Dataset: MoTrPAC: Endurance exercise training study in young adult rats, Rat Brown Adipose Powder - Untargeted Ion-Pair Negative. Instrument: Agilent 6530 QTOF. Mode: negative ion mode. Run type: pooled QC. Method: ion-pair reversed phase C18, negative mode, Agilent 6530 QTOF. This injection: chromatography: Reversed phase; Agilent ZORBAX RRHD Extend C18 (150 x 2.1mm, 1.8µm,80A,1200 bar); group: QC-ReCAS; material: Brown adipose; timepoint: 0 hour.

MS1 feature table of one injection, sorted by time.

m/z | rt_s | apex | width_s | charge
377.268 | 1000 | 3.6e3 | 7 | -
380.242 | 1000 | 2.8e3 | 6 | 1
834.515 | 1000 | 1.9e3 | 17 | -
407.296 | 1001 | 4.1e3 | 5 | -
768.484 | 1001 | 3.0e3 | 14 | 1
818.521 | 1002 | 3.0e3 | 25 | -
847.572 | 1002 | 2.2e3 | 12 | -
545.283 | 1003 | 2.9e3 | 26 | -
796.540 | 1003 | 2.1e3 | 36 | 1
544.280 | 1006 | 6.6e3 | 40 | -
935.541 | 1006 | 3.4e3 | 26 | -
467.109 | 1006 | 1.9e3 | 48 | -
415.323 | 1007 | 3.0e3 | 8 | -
877.536 | 1007 | 2.2e3 | 7 | -
333.280 | 1009 | 5.7e3 | 12 | 1
933.539 | 1009 | 5.1e3 | 43 | -
614.356 | 1010 | 8.6e3 | 5 | 1
551.359 | 1010 | 6.4e3 | 6 | -
886.574 | 1010 | 2.4e3 | 36 | -
636.338 | 1011 | 2.4e3 | 7 | -
368.241 | 1012 | 3.5e3 | 6 | -
365.267 | 1012 | 3.0e3 | 7 | -
369.301 | 1013 | 1.9e3 | 6 | -
613.383 | 1015 | 6.4e3 | 7 | -
876.545 | 1015 | 2.2e3 | 36 | -
848.577 | 1015 | 1.8e3 | 7 | -
948.555 | 1016 | 4.6e3 | 38 | -
484.278 | 1016 | 3.2e3 | 10 | 1
610.409 | 1016 | 3.1e3 | 7 | -
830.520 | 1016 | 2.9e3 | 13 | -
833.507 | 1016 | 2.1e3 | 10 | -
844.550 | 1017 | 2.4e3 | 22 | -
875.538 | 1018 | 3.7e3 | 18 | -
626.549 | 1018 | 2.5e3 | 43 | -
936.568 | 1019 | 2.9e3 | 7 | -
949.558 | 1019 | 2.9e3 | 35 | 1
835.526 | 1020 | 2.8e3 | 18 | 1
872.571 | 1020 | 2.2e3 | 20 | -
862.611 | 1021 | 2.6e3 | 9 | -
494.327 | 1021 | 2.5e3 | 6 | -
359.295 | 1022 | 3.1e3 | 6 | -
889.522 | 1022 | 2.8e3 | 11 | 1
462.201 | 1022 | 2.5e3 | 9 | -
770.497 | 1022 | 2.3e3 | 25 | 1
671.520 | 1023 | 7.0e3 | 6 | 1
463.290 | 1023 | 6.8e3 | 7 | 1
453.220 | 1023 | 6.0e3 | 8 | 1
674.496 | 1023 | 5.4e3 | 6 | -
985.831 | 1023 | 4.6e3 | 8 | 1
1011.861 | 1023 | 3.9e3 | 10 | -
983.817 | 1023 | 2.1e3 | 11 | 1
535.223 | 1023 | 2.1e3 | 7 | -
756.497 | 1023 | 1.9e3 | 15 | -
613.560 | 1024 | 4.9e3 | 9 | 1
1012.865 | 1024 | 4.1e3 | 8 | 1
895.771 | 1024 | 4.0e3 | 6 | 1
1029.874 | 1024 | 3.6e3 | 9 | 1
532.248 | 1024 | 3.0e3 | 7 | -
1085.863 | 1024 | 2.0e3 | 7 | -
957.799 | 1024 | 1.9e3 | 9 | 1
931.523 | 1026 | 5.0e3 | 9 | -
572.312 | 1028 | 4.6e3 | 8 | 1
991.460 | 1028 | 3.1e3 | 50 | -
615.534 | 1029 | 5.7e3 | 6 | 1
861.603 | 1029 | 5.5e3 | 21 | -
593.551 | 1029 | 4.8e3 | 6 | 1
816.507 | 1030 | 3.5e3 | 18 | -
619.568 | 1031 | 4.0e3 | 5 | -
473.286 | 1031 | 2.6e3 | 6 | -
877.554 | 1031 | 2.6e3 | 23 | -
491.192 | 1031 | 2.4e3 | 6 | -
62.987 | 1031 | 2.3e3 | 25 | -
886.590 | 1032 | 4.5e3 | 16 | -
476.260 | 1032 | 2.7e3 | 6 | -
945.564 | 1033 | 2.9e3 | 14 | -
383.317 | 1033 | 2.1e3 | 8 | -
409.312 | 1036 | 8.5e3 | 7 | 1
778.583 | 1036 | 2.1e3 | 9 | -
796.539 | 1036 | 2.0e3 | 20 | -
946.559 | 1036 | 1.9e3 | 19 | -
878.555 | 1036 | 1.9e3 | 20 | -
862.594 | 1037 | 2.8e3 | 13 | -
446.331 | 1038 | 4.6e3 | 6 | 1
463.290 | 1038 | 3.7e3 | 9 | 1
856.500 | 1038 | 2.9e3 | 9 | -
768.487 | 1038 | 2.9e3 | 7 | 1
817.515 | 1039 | 2.1e3 | 18 | -
472.347 | 1041 | 2.9e3 | 7 | -
778.565 | 1041 | 2.1e3 | 14 | -
917.549 | 1042 | 3.7e3 | 13 | -
848.529 | 1043 | 4.7e3 | 34 | -
935.526 | 1043 | 3.5e3 | 8 | -
897.620 | 1043 | 2.0e3 | 9 | -
746.498 | 1046 | 2.8e3 | 8 | 1
876.594 | 1047 | 2.3e3 | 4 | -
